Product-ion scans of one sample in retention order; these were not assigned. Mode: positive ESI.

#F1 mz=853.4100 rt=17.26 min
447.038 (0.05),
458.022 (0.03),
518.085 (0.11),
560.146 (0.14),
575.130 (0.10),
586.022 (0.08),
627.305 (0.04),
677.286 (0.07),
678.254 (0.06),
696.193 (0.74),
697.202 (0.24),
733.276 (0.06),
740.147 (0.47),
741.180 (0.21),
747.293 (0.05),
759.099 (0.07),
760.448 (0.06),
761.233 (1.00),
762.234 (0.28),
825.113 (0.10),
835.280 (0.05),
836.214 (0.08)

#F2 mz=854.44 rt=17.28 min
515.174 (0.05),
560.118 (0.12),
561.036 (0.06),
575.103 (0.11),
585.841 (0.04),
696.171 (0.19),
697.164 (0.26),
698.094 (0.19),
718.192 (0.05),
740.127 (0.25),
741.116 (0.23),
742.110 (0.12),
759.171 (0.07),
760.566 (0.07),
761.229 (1.00),
762.247 (0.56),
763.351 (0.10),
825.245 (0.07),
826.360 (0.05),
835.034 (0.05),
836.047 (0.06),
852.487 (0.06)

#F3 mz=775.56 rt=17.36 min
497.275 (1.00),
498.326 (0.04),
519.255 (0.24),
520.312 (0.02),
537.440 (0.03)

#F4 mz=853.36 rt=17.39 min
492.105 (0.05),
518.111 (0.15),
560.151 (0.20),
561.137 (0.05),
575.115 (0.11),
576.030 (0.05),
586.103 (0.08),
677.418 (0.06),
678.210 (0.06),
696.186 (0.81),
697.133 (0.30),
717.121 (0.07),
718.189 (0.05),
740.183 (0.70),
741.171 (0.24),
759.302 (0.06),
760.564 (0.21),
761.222 (1.00),
762.186 (0.39),
825.125 (0.15),
826.175 (0.04),
835.249 (0.10)

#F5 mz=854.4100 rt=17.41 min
405.922 (0.05),
560.048 (0.11),
575.143 (0.08),
586.107 (0.08),
677.148 (0.04),
678.116 (0.11),
694.754 (0.09),
696.214 (0.25),
697.244 (0.26),
698.142 (0.20),
718.227 (0.05),
733.479 (0.05),
740.086 (0.11),
741.086 (0.19),
742.092 (0.15),
761.214 (1.00),
762.217 (0.78),
763.296 (0.12),
825.294 (0.05),
826.226 (0.08),
835.270 (0.16),
836.097 (0.06)

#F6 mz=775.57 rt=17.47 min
497.206 (1.00),
498.228 (0.04),
519.152 (0.18),
519.967 (0.03)

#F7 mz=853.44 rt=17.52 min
360.917 (0.10),
431.749 (0.08),
517.939 (0.12),
560.209 (0.06),
575.043 (0.25),
586.063 (0.11),
619.183 (0.07),
648.116 (0.07),
676.901 (0.10),
678.217 (0.06),
687.486 (0.05),
694.890 (0.05),
696.175 (0.77),
697.327 (0.30),
740.029 (0.48),
740.921 (0.21),
748.071 (0.05),
759.012 (0.08),
760.536 (0.12),
761.218 (1.00),
762.150 (0.42),
794.294 (0.07)

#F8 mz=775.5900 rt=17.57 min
497.209 (1.00),
498.270 (0.15),
519.148 (0.13),
617.951 (0.04),
757.250 (0.03)

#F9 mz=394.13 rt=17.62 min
265.925 (0.13),
339.328 (0.05),
347.161 (0.10),
371.948 (0.04),
376.963 (1.00)

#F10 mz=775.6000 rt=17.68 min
313.911 (0.06),
396.750 (0.06),
486.892 (0.05),
497.175 (1.00),
498.206 (0.17),
501.131 (0.04),
519.277 (0.11),
520.143 (0.16),
525.224 (0.04),
535.110 (0.04),
537.284 (0.08),
600.848 (0.06),
667.533 (0.05),
757.127 (0.05)

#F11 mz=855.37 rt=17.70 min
517.115 (0.06),
560.506 (0.06),
561.124 (0.06),
574.913 (0.06),
582.020 (0.07),
678.532 (0.12),
696.060 (0.06),
696.983 (0.09),
698.068 (0.28),
699.264 (0.10),
718.239 (0.06),
719.885 (0.05),
740.515 (0.05),
742.124 (0.26),
743.194 (0.08),
748.321 (0.07),
750.149 (0.06),
761.228 (0.21),
762.202 (1.00),
763.232 (0.76),
835.907 (0.09),
853.505 (0.10)

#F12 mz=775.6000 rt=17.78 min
497.194 (1.00),
498.202 (0.16),
519.121 (0.29),
521.587 (0.07),
618.526 (0.06),
706.795 (0.05)

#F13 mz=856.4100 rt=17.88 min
519.847 (0.04),
562.104 (0.10),
577.034 (0.04),
697.265 (0.05),
698.228 (0.10),
699.245 (0.08),
742.155 (0.12),
743.174 (0.14),
761.293 (0.04),
762.258 (0.16),
763.207 (1.00),
764.229 (0.27),
827.302 (0.06),
837.182 (0.10)

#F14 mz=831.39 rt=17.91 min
261.297 (0.11),
509.963 (0.29),
534.993 (0.38),
563.036 (0.32),
589.150 (0.22),
609.232 (0.14),
629.178 (0.20),
652.924 (0.34),
667.187 (0.15),
669.166 (0.32),
681.062 (0.32),
683.290 (0.18),
690.019 (0.10),
704.324 (0.20),
707.167 (0.16),
721.136 (0.24),
738.958 (0.19),
747.190 (0.10),
759.088 (0.18),
785.103 (0.19),
803.191 (0.71),
813.190 (1.00)

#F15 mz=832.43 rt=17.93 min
535.118 (0.43),
536.027 (0.25),
563.003 (0.88),
564.200 (0.49),
589.107 (0.26),
590.033 (0.20),
617.169 (0.38),
654.183 (0.58),
667.229 (0.32),
681.043 (1.00),
681.995 (0.35),
694.549 (0.36),
698.851 (0.22),
722.157 (0.27),
725.163 (0.51),
738.586 (0.33),
768.375 (0.29),
786.006 (0.23),
803.100 (0.91),
804.078 (0.42),
813.065 (0.95),
814.172 (0.66)

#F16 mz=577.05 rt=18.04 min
318.770 (0.23),
328.081 (0.06),
339.041 (0.14),
376.885 (0.44),
425.704 (0.03),
460.003 (0.08),
465.003 (0.15),
467.328 (1.00),
468.293 (0.64),
469.450 (0.05),
497.825 (0.20),
508.875 (0.48)

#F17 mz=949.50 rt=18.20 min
473.964 (0.05),
518.143 (0.04),
559.962 (0.04),
575.008 (0.05),
585.108 (0.24),
586.172 (0.14),
614.076 (0.05),
678.107 (0.13),
693.210 (0.05),
743.268 (0.15),
744.063 (0.05),
760.401 (0.05),
792.230 (0.39),
793.196 (0.22),
818.081 (0.08),
836.138 (0.42),
837.163 (0.21),
843.390 (0.07),
857.284 (1.00),
858.216 (0.27),
866.848 (0.06),
931.271 (0.05)

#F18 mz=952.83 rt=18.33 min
376.752 (0.13),
495.092 (0.12),
506.681 (0.32),
508.130 (0.05),
508.951 (0.10),
601.158 (0.08),
659.162 (0.24),
673.399 (0.11),
677.005 (0.04),
678.877 (0.05),
732.211 (0.05),
857.351 (0.14),
867.363 (0.18),
876.050 (0.06),
883.724 (0.04),
894.777 (0.28),
903.182 (0.04),
951.318 (1.00)

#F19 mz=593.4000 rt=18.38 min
533.246 (1.00),
534.265 (0.09),
561.377 (0.03),
565.244 (0.02),
575.229 (0.04)

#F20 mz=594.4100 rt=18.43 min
461.303 (0.02),
533.229 (0.06),
534.205 (1.00),
535.271 (0.17),
566.206 (0.04),
576.049 (0.05)

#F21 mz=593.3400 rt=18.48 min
533.179 (1.00),
534.096 (0.25),
547.130 (0.03),
565.374 (0.03),
566.298 (0.04),
575.067 (0.04),
575.750 (0.02)

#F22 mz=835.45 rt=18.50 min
634.349 (0.05),
668.380 (0.02),
678.164 (0.44),
679.248 (0.23),
705.425 (0.03),
722.110 (1.00),
723.161 (0.61),
791.225 (0.60),
792.179 (0.16),
817.050 (0.09),
818.051 (0.03)

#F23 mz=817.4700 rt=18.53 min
579.112 (0.27),
702.099 (0.21),
716.213 (0.37),
746.059 (1.00),
747.177 (1.00),
749.218 (0.12),
774.106 (0.23),
798.841 (0.48)

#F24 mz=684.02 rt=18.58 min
238.277 (0.06),
260.743 (0.02),
291.936 (0.04),
307.759 (0.04),
354.845 (0.10),
365.024 (0.07),
379.343 (0.06),
380.759 (0.04),
381.429 (0.71),
398.888 (0.03),
428.770 (1.00),
488.983 (0.02),
639.022 (0.05),
651.844 (0.02)

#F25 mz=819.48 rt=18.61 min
406.729 (0.21),
441.053 (0.20),
444.941 (0.16),
504.909 (0.07),
513.003 (0.18),
539.163 (0.35),
584.245 (0.07),
617.413 (0.12),
703.041 (0.31),
704.400 (0.29),
705.424 (0.73),
731.126 (0.10),
733.974 (0.04),
748.247 (1.00),
749.294 (0.50),
758.283 (0.13),
775.316 (0.10),
776.518 (0.10),
801.056 (0.48)

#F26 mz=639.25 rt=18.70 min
521.191 (0.07),
547.153 (0.05),
563.162 (0.02),
565.152 (0.31),
579.146 (0.05),
580.023 (0.39),
607.081 (1.00)

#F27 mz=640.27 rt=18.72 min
521.489 (0.06),
522.273 (0.07),
548.163 (0.03),
565.066 (0.08),
566.145 (0.34),
579.281 (0.02),
580.126 (0.19),
581.082 (0.38),
607.181 (0.42),
608.109 (1.00),
621.944 (0.02)

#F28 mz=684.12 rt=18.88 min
261.285 (0.04),
268.844 (0.03),
292.015 (0.03),
294.369 (0.03),
325.132 (0.03),
342.832 (0.04),
358.333 (0.23),
365.366 (0.06),
379.901 (0.05),
381.271 (0.55),
382.307 (0.11),
428.804 (1.00),
488.845 (0.05)

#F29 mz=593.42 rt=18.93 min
313.073 (0.04),
515.005 (0.06),
533.160 (1.00),
534.148 (0.19),
574.972 (0.03)

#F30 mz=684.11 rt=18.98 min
284.691 (0.04),
307.708 (0.03),
325.040 (0.03),
325.712 (0.02),
354.924 (0.13),
358.389 (0.26),
365.170 (0.06),
381.346 (0.51),
428.731 (1.00),
441.236 (0.03)

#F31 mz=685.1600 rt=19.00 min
247.801 (0.02),
292.080 (0.03),
307.891 (0.02),
321.996 (0.03),
325.243 (0.04),
326.190 (0.04),
354.248 (0.02),
355.002 (0.06),
355.887 (0.14),
365.171 (0.10),
366.143 (0.03),
381.396 (0.86),
382.468 (0.44),
428.857 (0.84),
429.786 (1.00),
442.492 (0.03),
489.831 (0.03)

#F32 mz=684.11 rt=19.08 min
248.056 (0.04),
291.792 (0.05),
325.184 (0.07),
342.359 (0.05),
354.994 (0.19),
364.950 (0.04),
379.973 (0.02),
381.361 (0.84),
382.671 (0.12),
387.023 (0.03),
394.822 (0.03),
428.153 (0.18),
428.793 (1.00)

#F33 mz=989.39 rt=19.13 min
560.116 (0.25),
586.197 (0.10),
611.089 (0.05),
677.171 (0.08),
678.156 (0.05),
691.284 (0.06),
702.307 (0.04),
709.667 (0.05),
711.149 (0.04),
716.785 (0.12),
745.485 (0.04),
769.151 (0.06),
802.368 (0.09),
823.231 (0.05),
831.336 (0.09),
832.226 (0.37),
833.303 (0.05),
876.237 (0.78),
883.407 (0.15),
897.362 (1.00),
930.376 (0.06),
971.309 (0.31)

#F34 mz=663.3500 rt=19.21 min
495.155 (0.13),
550.248 (0.04),
551.026 (0.60),
589.441 (0.02),
607.079 (1.00),
613.695 (0.02),
618.086 (0.05)

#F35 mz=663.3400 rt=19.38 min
495.191 (0.14),
551.021 (0.77),
607.048 (1.00),
658.482 (0.02)

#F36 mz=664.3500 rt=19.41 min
495.898 (0.17),
549.865 (0.05),
550.880 (0.14),
551.975 (0.67),
607.340 (0.03),
608.023 (1.00)

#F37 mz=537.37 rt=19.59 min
221.278 (0.02),
240.978 (0.02),
263.034 (0.02),
268.986 (0.02),
287.221 (0.02),
319.250 (0.03),
326.133 (0.06),
333.156 (0.02),
345.978 (0.05),
359.150 (0.02),
397.994 (0.03),
399.116 (0.09),
400.127 (0.02),
425.681 (0.03),
444.145 (1.00),
445.116 (0.17),
521.304 (0.12),
522.241 (0.04)

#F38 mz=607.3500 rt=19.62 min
400.144 (0.07),
520.005 (0.06),
547.186 (1.00),
548.225 (0.24),
550.529 (0.02),
551.493 (0.02),
564.221 (0.03),
565.113 (0.02),
574.987 (0.08),
576.234 (0.06),
588.948 (0.04)

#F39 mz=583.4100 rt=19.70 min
209.068 (0.27),
221.035 (0.05),
244.877 (0.10),
261.230 (0.04),
282.916 (0.18),
284.888 (0.17),
330.980 (0.11),
339.094 (0.17),
359.121 (0.06),
376.925 (0.08),
381.083 (0.06),
389.103 (0.19),
425.234 (0.06),
489.931 (0.08),
491.127 (1.00),
501.181 (0.11),
539.097 (0.07),
547.452 (0.08),
548.445 (0.10),
551.219 (0.06),
565.234 (0.23),
566.087 (0.16)

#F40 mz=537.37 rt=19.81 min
197.096 (0.03),
222.849 (0.02),
234.829 (0.02),
261.052 (0.02),
281.097 (0.03),
293.039 (0.03),
293.856 (0.03),
320.038 (0.02),
326.163 (0.05),
331.182 (0.04),
345.065 (0.02),
346.064 (0.04),
358.895 (0.04),
385.030 (0.03),
397.960 (0.04),
399.148 (0.05),
444.115 (1.00),
445.175 (0.21),
456.306 (0.04),
466.187 (0.02),
521.151 (0.13)

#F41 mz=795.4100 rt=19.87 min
311.885 (0.15),
473.297 (0.14),
544.787 (0.27),
592.932 (0.23),
626.441 (0.20),
681.199 (0.27),
724.365 (1.00),
725.193 (0.13),
752.294 (0.13)

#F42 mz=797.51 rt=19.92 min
418.918 (0.02),
476.321 (0.10),
512.961 (0.03),
541.161 (0.03),
556.595 (0.06),
560.225 (0.03),
623.465 (0.02),
682.243 (0.20),
683.318 (0.08),
707.334 (0.03),
709.426 (0.04),
726.212 (1.00),
727.272 (0.54),
753.245 (0.22),
754.344 (0.12),
779.245 (0.06),
780.110 (0.04)

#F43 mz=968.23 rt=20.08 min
300.221 (0.46),
406.934 (0.33),
514.336 (0.81),
534.962 (0.79),
639.036 (0.25),
689.037 (0.31),
715.889 (0.45),
744.347 (0.22),
761.312 (0.82),
762.197 (0.39),
770.321 (0.25),
793.261 (0.21),
861.997 (0.30),
903.113 (0.45),
905.536 (0.50),
924.177 (0.41),
938.964 (0.21),
940.214 (0.64),
941.243 (0.20),
948.915 (0.37),
949.663 (1.00),
950.323 (0.58)

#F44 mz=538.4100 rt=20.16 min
183.196 (0.06),
286.163 (0.03),
294.256 (0.03),
294.971 (0.02),
316.188 (0.03),
320.244 (0.03),
326.667 (0.09),
347.193 (0.05),
386.226 (0.04),
389.871 (0.03),
400.189 (0.03),
401.160 (0.03),
428.272 (0.04),
430.505 (0.03),
440.046 (0.03),
444.379 (0.28),
445.127 (1.00),
446.185 (0.33),
453.285 (0.03),
461.090 (0.05),
522.137 (0.10),
523.406 (0.06)

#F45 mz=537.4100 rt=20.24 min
197.245 (0.03),
212.132 (0.02),
252.001 (0.02),
267.065 (0.04),
279.121 (0.02),
306.837 (0.05),
325.999 (0.08),
333.198 (0.03),
338.058 (0.03),
345.911 (0.04),
357.205 (0.02),
399.151 (0.10),
400.063 (0.07),
411.241 (0.02),
418.023 (0.02),
444.138 (1.00),
445.143 (0.45),
452.448 (0.02),
465.372 (0.04),
480.083 (0.03),
521.205 (0.13)

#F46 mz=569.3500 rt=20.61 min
165.103 (0.02),
182.958 (0.03),
206.972 (0.03),
221.272 (0.04),
230.960 (0.03),
237.023 (0.02),
263.165 (0.02),
282.693 (0.02),
293.707 (0.03),
294.881 (0.04),
315.091 (0.05),
317.202 (0.02),
330.912 (0.02),
351.033 (0.03),
357.945 (0.04),
410.062 (0.03),
416.028 (0.03),
476.096 (1.00),
477.118 (0.31),
550.166 (0.10),
551.176 (0.02),
553.062 (0.02)

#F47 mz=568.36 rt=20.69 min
165.859 (0.05),
184.806 (0.05),
197.870 (0.05),
199.030 (0.04),
201.236 (0.06),
223.155 (0.03),
237.222 (0.03),
261.281 (0.03),
303.991 (0.04),
307.963 (0.05),
308.787 (0.06),
322.671 (0.11),
335.156 (0.03),
340.922 (0.03),
343.252 (0.08),
375.090 (0.08),
414.772 (0.03),
428.765 (0.08),
441.034 (0.03),
476.132 (1.00),
550.014 (0.04),
552.923 (0.03)

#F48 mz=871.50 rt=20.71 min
533.139 (0.37),
534.233 (0.09),
561.974 (0.02),
592.106 (0.13),
593.158 (1.00),
594.190 (0.36),
595.165 (0.03)

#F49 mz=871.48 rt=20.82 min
533.225 (0.40),
534.137 (0.07),
592.111 (0.10),
593.113 (1.00),
594.152 (0.25),
595.240 (0.02)

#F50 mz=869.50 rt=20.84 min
533.136 (0.39),
534.175 (0.06),
591.165 (0.02),
592.109 (0.12),
593.142 (1.00),
594.216 (0.27),
810.223 (0.02)

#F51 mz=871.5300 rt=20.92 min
533.177 (0.37),
534.154 (0.10),
592.255 (0.14),
593.172 (1.00),
594.191 (0.24),
595.173 (0.04)

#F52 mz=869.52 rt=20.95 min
533.188 (0.33),
534.118 (0.10),
592.162 (0.14),
593.167 (1.00),
594.203 (0.20)

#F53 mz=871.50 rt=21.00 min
533.201 (0.36),
534.221 (0.10),
592.282 (0.17),
593.179 (1.00),
594.161 (0.30),
595.207 (0.04)

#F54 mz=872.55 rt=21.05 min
533.193 (0.25),
534.219 (0.13),
535.340 (0.02),
592.106 (0.08),
593.168 (1.00),
594.204 (0.42),
595.160 (0.03)

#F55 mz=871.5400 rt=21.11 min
533.209 (0.36),
534.229 (0.09),
592.210 (0.10),
593.187 (1.00),
594.193 (0.26),
595.209 (0.04)

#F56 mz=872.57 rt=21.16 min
533.238 (0.24),
534.236 (0.13),
561.156 (0.02),
592.097 (0.08),
593.164 (1.00),
594.205 (0.36),
595.131 (0.04)

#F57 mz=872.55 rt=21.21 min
533.204 (0.25),
534.214 (0.17),
592.166 (0.11),
593.178 (1.00),
594.232 (0.43),
595.139 (0.04)

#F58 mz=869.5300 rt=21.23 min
520.243 (0.03),
533.214 (0.42),
534.213 (0.06),
561.240 (0.03),
591.225 (0.03),
592.308 (0.17),
593.145 (1.00),
594.226 (0.22)

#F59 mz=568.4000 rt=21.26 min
187.158 (0.19),
211.884 (0.22),
221.177 (0.18),
223.229 (0.16),
274.879 (0.14),
277.218 (0.15),
282.980 (0.29),
284.042 (0.17),
345.975 (0.14),
364.950 (0.19),
384.144 (0.20),
403.339 (0.29),
413.503 (0.19),
441.424 (0.18),
445.054 (0.17),
457.751 (0.14),
467.035 (0.16),
472.468 (0.15),
475.356 (0.49),
476.132 (1.00),
487.930 (0.24),
550.964 (0.53)

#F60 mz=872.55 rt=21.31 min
533.253 (0.27),
534.223 (0.11),
592.080 (0.07),
593.181 (1.00),
594.228 (0.38),
595.250 (0.02)

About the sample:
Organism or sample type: Microcystis aeruginosa
Mass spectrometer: LCQ Classic
Study: Microcystis aeruginosa
